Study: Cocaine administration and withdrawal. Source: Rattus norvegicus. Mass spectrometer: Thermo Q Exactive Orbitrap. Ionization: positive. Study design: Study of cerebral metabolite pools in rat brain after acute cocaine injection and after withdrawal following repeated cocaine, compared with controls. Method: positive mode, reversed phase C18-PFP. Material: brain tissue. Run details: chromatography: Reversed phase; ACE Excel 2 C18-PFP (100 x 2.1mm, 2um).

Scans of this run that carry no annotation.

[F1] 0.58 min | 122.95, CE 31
57.16; 37 | 63.36; 5 | 67.22; 28 | 75.06; 16 | 79.14; 68 | 81.23; 100 | 94.22; 49 | 95.22; 91 | 96.28; 7 | 99.55; 40 | 104.11; 8 | 105.05; 65 | 112.67; 15 | 123.04; 66

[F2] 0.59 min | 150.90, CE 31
93.26; 6 | 104.19; 9 | 105.19; 19 | 106.13; 6 | 107.21; 47 | 109.09; 28 | 122.16; 16 | 123.20; 79 | 124.18; 9 | 127.18; 32 | 131.45; 24 | 132.08; 100 | 133.07; 71 | 134.20; 22

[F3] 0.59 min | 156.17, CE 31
95.08; 3 | 110.11; 100 | 111.09; 4

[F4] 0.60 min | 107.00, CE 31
74.87; 17 | 79.10; 43 | 88.06; 8 | 89.08; 100 | 106.96; 72

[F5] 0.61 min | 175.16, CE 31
60.13; 56 | 70.16; 7 | 72.17; 2 | 112.13; 5 | 114.01; 5 | 115.48; 4 | 116.19; 49 | 130.18; 41 | 140.21; 3 | 157.13; 80 | 158.15; 100 | 159.19; 2

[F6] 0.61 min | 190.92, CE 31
122.97; 100

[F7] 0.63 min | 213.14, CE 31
195.16; 17 | 196.05; 100

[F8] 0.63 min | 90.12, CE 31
72.07; 100

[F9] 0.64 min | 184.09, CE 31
60.12; 14 | 71.18; 2 | 86.12; 100 | 87.17; 5 | 125.06; 27 | 166.07; 3

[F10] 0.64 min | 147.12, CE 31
130.06; 100

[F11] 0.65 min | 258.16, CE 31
104.15; 100

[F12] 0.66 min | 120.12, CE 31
74.09; 94 | 102.05; 100
